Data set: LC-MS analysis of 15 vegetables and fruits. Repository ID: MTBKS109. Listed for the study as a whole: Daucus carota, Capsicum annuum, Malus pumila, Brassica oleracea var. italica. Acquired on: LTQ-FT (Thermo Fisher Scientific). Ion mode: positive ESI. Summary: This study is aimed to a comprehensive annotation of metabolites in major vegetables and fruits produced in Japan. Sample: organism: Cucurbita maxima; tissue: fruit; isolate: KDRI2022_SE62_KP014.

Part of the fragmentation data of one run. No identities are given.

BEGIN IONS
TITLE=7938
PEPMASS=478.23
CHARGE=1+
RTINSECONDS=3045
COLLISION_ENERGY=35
195.17 554
196.00 758
230.92 504
232.07 178
248.86 599
250.00 424
382.08 277
408.19 901
425.40 136
426.14 759
435.21 382
443.41 581
444.13 999
460.99 480
END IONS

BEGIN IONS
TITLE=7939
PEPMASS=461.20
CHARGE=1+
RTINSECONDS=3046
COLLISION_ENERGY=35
195.15 237
309.24 447
310.20 730
331.19 236
355.37 314
367.33 261
387.22 251
400.54 245
425.00 781
440.66 935
443.05 999
443.92 493
445.39 471
461.37 347
END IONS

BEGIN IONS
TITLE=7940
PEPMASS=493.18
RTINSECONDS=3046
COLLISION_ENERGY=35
295.27 41
313.20 296
331.13 999
449.19 70
474.63 57
475.26 153
END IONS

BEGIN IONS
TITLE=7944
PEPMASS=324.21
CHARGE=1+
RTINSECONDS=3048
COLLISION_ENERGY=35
268.10 999
END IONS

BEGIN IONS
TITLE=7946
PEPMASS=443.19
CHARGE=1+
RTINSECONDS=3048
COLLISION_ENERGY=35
199.21 50
231.18 115
239.34 48
282.10 44
308.23 82
309.38 48
315.27 46
320.96 62
369.81 84
390.10 65
408.06 115
416.35 122
426.17 999
427.66 132
END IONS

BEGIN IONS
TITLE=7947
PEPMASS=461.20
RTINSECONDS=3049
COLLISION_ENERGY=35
255.11 114
285.18 101
299.09 99
311.30 111
313.27 98
317.40 165
327.27 98
385.01 167
388.83 162
416.11 111
417.45 235
440.62 108
442.18 138
443.13 999
END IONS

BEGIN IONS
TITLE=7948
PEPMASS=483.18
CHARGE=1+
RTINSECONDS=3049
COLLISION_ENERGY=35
235.21 36
271.02 108
397.33 79
439.23 999
465.38 39
END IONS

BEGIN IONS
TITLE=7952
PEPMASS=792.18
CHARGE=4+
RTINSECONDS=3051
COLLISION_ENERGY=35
673.25 117
675.23 192
727.13 90
749.98 89
755.94 148
759.51 285
760.68 92
831.34 967
869.70 389
907.27 365
926.27 285
969.52 999
1012.46 814
1133.14 99
END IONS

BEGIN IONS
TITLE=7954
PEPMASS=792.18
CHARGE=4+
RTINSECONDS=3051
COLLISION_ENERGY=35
675.33 120
727.31 165
755.27 89
756.05 358
759.51 329
831.23 948
869.69 527
907.35 996
926.31 403
969.37 936
970.06 89
1012.31 999
1133.77 143
1189.75 166
END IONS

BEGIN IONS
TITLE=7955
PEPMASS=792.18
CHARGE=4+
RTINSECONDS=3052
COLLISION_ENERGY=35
675.29 312
727.31 203
750.48 92
755.79 144
759.29 318
760.08 136
773.38 151
831.10 999
869.50 376
907.16 633
926.09 157
969.26 819
1012.27 865
1189.62 124
END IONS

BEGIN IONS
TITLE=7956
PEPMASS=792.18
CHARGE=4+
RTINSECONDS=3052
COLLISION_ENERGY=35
675.25 179
726.98 67
755.88 141
759.65 558
793.81 46
831.41 999
832.26 67
869.90 404
907.32 587
907.94 263
926.49 284
969.55 839
970.62 66
1012.58 549
END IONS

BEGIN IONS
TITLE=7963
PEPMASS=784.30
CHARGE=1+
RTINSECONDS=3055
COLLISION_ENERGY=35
253.08 837
270.23 311
289.03 721
365.08 427
383.17 309
400.51 407
562.31 406
622.26 999
645.45 356
651.02 300
705.15 538
739.52 809
766.12 365
767.91 316
END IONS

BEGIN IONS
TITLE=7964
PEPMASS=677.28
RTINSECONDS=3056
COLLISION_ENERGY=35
411.39 43
515.27 34
596.14 57
618.43 118
627.38 123
637.67 50
641.81 35
645.33 58
658.63 242
659.24 999
667.71 31
END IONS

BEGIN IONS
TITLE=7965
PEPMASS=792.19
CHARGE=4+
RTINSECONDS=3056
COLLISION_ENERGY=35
544.26 92
675.24 241
706.83 100
727.15 144
759.54 261
831.19 999
831.88 225
869.58 329
898.03 109
907.37 899
926.36 251
969.32 825
970.00 80
1012.31 886
END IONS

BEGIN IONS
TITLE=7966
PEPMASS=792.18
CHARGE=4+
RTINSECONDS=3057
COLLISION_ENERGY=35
675.27 148
755.94 203
759.51 510
760.16 91
831.37 902
832.37 67
869.70 528
898.09 67
907.39 550
908.05 239
926.43 410
969.48 999
1012.61 831
1133.18 63
END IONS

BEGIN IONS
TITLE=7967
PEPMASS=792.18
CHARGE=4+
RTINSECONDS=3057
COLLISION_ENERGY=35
675.23 81
756.44 95
759.61 618
831.42 999
869.64 180
870.32 95
907.15 173
907.83 348
926.34 110
927.04 78
969.41 612
970.07 176
1012.52 430
1190.40 79
END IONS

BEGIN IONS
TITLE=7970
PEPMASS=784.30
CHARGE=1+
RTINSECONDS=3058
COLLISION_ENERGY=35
253.13 508
270.90 459
288.98 259
294.98 312
365.00 446
366.84 324
382.25 328
383.03 393
400.65 999
612.00 302
622.36 487
726.17 389
750.72 750
765.69 923
END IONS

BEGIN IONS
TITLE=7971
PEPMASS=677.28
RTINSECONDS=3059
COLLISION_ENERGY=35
627.28 79
645.23 92
659.26 999
END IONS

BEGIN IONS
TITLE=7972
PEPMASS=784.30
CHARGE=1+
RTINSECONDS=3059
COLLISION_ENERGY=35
243.05 579
254.09 371
384.10 529
401.84 572
407.23 438
441.45 394
460.53 353
563.14 999
569.08 436
615.81 501
623.29 799
712.56 441
735.13 492
741.18 364
END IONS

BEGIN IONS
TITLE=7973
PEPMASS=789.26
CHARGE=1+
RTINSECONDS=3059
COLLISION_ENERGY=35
245.16 30
521.10 999
683.08 172
END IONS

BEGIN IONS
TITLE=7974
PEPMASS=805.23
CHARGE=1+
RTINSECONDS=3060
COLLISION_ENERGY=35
522.30 108
537.20 999
611.32 76
643.04 252
684.33 87
699.12 226
772.56 63
773.31 211
787.26 35
790.05 33
END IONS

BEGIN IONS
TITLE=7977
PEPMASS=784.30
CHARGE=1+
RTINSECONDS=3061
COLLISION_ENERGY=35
253.06 908
270.71 515
289.00 796
295.05 332
319.21 452
365.12 547
382.85 999
383.49 399
400.16 561
562.93 903
645.58 362
749.25 361
765.00 556
766.00 782
END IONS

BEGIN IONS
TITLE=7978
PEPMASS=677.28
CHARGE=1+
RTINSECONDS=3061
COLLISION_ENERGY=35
627.26 126
659.08 999
END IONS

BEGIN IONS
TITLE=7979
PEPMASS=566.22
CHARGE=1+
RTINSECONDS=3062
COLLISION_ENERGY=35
176.93 315
253.10 812
263.14 63
270.85 640
274.77 36
280.71 257
293.01 37
351.12 31
368.97 189
385.87 65
386.71 539
547.66 107
548.70 999
END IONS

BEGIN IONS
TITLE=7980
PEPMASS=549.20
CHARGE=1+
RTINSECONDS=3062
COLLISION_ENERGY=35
176.96 856
253.13 999
270.99 327
280.69 282
309.40 184
310.49 255
331.82 210
358.20 287
385.59 283
386.55 413
409.98 176
519.04 249
530.35 698
531.41 705
END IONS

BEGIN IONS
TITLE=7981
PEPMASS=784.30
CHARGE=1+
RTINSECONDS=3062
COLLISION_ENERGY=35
290.00 442
295.09 999
295.90 633
298.15 386
310.33 840
338.11 588
384.24 411
400.51 442
488.82 380
491.07 346
531.17 483
623.22 418
694.98 556
766.56 618
END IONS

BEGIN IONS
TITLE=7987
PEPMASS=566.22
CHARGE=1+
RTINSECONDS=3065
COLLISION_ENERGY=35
176.93 411
253.00 715
263.12 54
270.29 116
270.94 562
274.86 39
280.66 245
292.94 82
351.11 33
368.95 166
386.55 648
547.51 58
548.58 999
END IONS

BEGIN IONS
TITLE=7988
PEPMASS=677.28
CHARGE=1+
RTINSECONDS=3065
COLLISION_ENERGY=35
628.21 89
646.25 36
660.17 999
END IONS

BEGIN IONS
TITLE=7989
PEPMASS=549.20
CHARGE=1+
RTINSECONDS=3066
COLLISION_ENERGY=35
177.92 664
253.13 835
253.96 999
271.95 660
343.10 332
378.64 328
387.55 376
390.83 551
505.43 549
514.42 928
522.51 392
527.61 421
531.30 541
532.43 694
END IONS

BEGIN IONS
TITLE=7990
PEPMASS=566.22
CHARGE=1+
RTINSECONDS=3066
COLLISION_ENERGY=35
176.94 400
178.03 236
252.96 726
254.14 248
270.77 550
271.86 294
280.76 241
281.87 156
369.86 142
386.04 227
386.84 393
387.76 409
548.60 999
549.75 955
END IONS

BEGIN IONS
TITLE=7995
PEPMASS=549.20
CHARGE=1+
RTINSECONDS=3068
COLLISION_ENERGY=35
159.05 91
177.02 500
253.09 999
262.92 44
270.34 122
270.95 596
280.81 207
368.50 48
369.15 82
385.97 82
386.64 271
475.35 39
530.47 117
531.23 127
END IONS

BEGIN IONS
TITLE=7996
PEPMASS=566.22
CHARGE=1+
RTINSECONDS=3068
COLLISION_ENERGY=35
159.01 45
177.02 471
253.07 975
263.12 67
270.86 835
274.79 45
280.74 305
292.82 102
350.98 37
369.15 192
385.90 138
386.76 683
548.02 260
548.74 999
END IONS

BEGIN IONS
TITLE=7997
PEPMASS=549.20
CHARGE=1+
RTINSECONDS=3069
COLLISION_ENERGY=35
176.97 928
177.90 374
220.97 230
253.00 434
254.13 745
271.19 380
312.76 600
434.97 367
443.54 237
476.31 510
479.02 293
505.19 999
531.57 924
532.36 403
END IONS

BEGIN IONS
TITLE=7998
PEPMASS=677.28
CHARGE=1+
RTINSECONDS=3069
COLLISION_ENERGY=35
628.31 110
642.20 32
646.14 41
659.27 137
660.25 999
END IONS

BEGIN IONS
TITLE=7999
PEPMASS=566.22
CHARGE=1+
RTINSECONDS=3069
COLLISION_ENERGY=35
176.95 382
252.97 640
254.13 357
270.80 557
271.85 180
280.75 193
368.92 150
370.10 56
386.18 282
386.86 313
387.75 168
547.94 170
548.68 999
549.77 487
END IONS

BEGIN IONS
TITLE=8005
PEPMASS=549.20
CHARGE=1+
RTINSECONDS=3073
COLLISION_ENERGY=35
168.80 393
177.13 238
254.17 761
388.15 233
390.12 280
406.43 287
481.75 274
487.29 409
504.83 226
507.59 277
522.40 348
531.03 275
532.10 999
533.35 618
END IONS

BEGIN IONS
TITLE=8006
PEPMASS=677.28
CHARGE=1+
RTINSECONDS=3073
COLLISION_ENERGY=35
628.30 93
659.43 139
660.24 999
END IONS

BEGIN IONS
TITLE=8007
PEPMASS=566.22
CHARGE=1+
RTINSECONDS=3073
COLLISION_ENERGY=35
176.97 294
178.00 98
253.03 549
254.04 232
270.82 473
271.87 233
280.76 305
292.89 85
369.27 151
386.65 490
387.71 249
548.08 245
548.81 999
549.71 334
END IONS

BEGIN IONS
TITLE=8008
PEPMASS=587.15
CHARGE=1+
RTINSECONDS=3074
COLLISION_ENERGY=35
319.05 643
424.34 43
481.02 999
527.89 31
568.35 67
578.38 53
END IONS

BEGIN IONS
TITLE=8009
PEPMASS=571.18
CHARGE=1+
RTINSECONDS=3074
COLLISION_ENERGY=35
303.02 999
309.15 105
455.18 61
465.16 541
END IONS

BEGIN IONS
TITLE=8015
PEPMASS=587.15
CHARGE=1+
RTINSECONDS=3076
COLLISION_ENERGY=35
318.97 657
481.13 999
568.86 60
577.46 39
END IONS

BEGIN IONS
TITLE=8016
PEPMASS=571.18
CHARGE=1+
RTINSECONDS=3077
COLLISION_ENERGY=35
303.02 999
309.05 126
455.11 35
465.09 524
END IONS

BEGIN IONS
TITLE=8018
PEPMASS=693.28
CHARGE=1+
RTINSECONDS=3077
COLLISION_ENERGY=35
259.12 171
301.15 495
319.20 580
337.12 999
550.07 55
570.32 66
642.74 215
643.44 190
656.57 62
657.18 253
660.03 62
661.15 375
674.89 872
675.55 235
END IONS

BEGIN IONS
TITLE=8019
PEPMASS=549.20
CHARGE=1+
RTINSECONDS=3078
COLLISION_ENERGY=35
177.10 285
271.00 191
303.22 429
313.19 285
334.20 151
370.35 136
388.96 149
440.80 171
453.18 182
484.15 161
505.69 476
523.49 198
533.11 999
534.64 178
END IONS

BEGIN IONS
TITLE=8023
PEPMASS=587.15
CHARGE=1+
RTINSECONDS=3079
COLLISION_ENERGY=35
319.02 679
481.03 999
482.08 47
524.48 43
556.17 35
568.41 70
569.38 122
END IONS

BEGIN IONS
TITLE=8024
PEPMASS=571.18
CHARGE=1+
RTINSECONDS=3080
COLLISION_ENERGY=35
303.05 999
309.00 104
465.16 484
END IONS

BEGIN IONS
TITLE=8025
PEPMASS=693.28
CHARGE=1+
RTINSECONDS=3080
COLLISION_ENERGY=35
259.01 150
288.99 46
301.00 151
319.09 589
336.95 439
500.19 48
569.97 53
602.64 66
625.32 64
643.06 306
657.03 216
661.14 188
674.06 59
675.05 999
END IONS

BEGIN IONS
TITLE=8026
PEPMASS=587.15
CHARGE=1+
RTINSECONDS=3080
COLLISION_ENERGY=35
267.85 85
286.02 145
319.01 761
320.03 274
347.24 150
379.21 113
464.05 107
481.08 999
482.12 594
523.33 227
569.38 353
570.32 99
571.39 148
575.80 115
END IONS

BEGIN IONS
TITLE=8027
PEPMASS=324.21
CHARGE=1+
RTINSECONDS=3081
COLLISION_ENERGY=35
212.06 36
268.09 999
END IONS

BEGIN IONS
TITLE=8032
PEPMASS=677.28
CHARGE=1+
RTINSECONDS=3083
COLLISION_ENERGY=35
627.31 129
641.23 33
645.18 167
658.65 128
659.28 999
END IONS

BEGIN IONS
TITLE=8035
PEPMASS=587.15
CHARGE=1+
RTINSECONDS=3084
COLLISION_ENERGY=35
318.98 754
320.03 202
426.49 92
429.40 79
451.01 66
481.11 999
482.12 230
502.91 98
529.36 100
542.38 84
552.13 67
567.99 345
569.22 105
570.09 269
END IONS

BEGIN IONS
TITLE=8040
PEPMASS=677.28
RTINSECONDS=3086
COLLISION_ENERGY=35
289.33 37
449.17 49
469.25 39
489.22 68
522.39 39
613.02 40
618.88 78
627.26 176
631.76 83
641.01 32
645.36 313
647.31 38
651.64 47
659.07 999
END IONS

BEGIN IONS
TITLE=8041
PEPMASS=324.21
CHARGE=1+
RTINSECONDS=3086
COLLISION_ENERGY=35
212.12 34
268.14 999
END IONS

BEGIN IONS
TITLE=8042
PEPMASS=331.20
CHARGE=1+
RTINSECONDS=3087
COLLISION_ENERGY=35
210.10 999
314.13 142
END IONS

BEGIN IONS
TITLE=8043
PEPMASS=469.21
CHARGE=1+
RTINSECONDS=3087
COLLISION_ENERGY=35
145.11 41
161.00 170
175.14 75
184.98 47
203.03 999
221.15 255
291.29 45
307.12 89
395.22 98
415.37 49
423.09 71
441.38 51
451.29 153
465.21 75
END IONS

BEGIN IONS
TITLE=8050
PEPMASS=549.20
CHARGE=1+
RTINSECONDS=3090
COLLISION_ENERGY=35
176.73 366
253.00 462
270.74 486
309.35 697
341.35 250
386.79 461
417.37 286
429.27 535
441.22 232
488.09 367
502.84 999
530.58 628
531.31 872
540.90 390
END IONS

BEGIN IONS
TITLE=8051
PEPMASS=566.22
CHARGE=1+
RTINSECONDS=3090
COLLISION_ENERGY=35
158.90 64
177.02 609
253.01 999
263.02 144
270.71 607
274.79 58
280.75 359
293.18 45
369.07 320
385.85 81
386.81 342
547.79 152
548.50 641
549.22 42
END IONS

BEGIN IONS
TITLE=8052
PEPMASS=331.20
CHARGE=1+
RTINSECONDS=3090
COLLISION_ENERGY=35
210.12 999
285.24 35
314.21 153
END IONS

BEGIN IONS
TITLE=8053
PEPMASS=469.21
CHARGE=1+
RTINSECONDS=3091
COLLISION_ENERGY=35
146.93 145
161.10 87
175.20 129
185.03 209
202.98 999
221.11 201
283.37 71
341.16 84
349.12 87
395.31 115
402.58 81
424.97 157
445.58 77
450.93 213
END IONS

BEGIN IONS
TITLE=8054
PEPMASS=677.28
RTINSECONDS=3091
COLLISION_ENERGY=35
397.87 56
497.17 100
519.80 63
522.55 178
548.11 36
552.93 57
556.45 44
596.25 107
615.41 92
626.87 86
627.72 40
641.34 37
645.31 324
659.22 999
END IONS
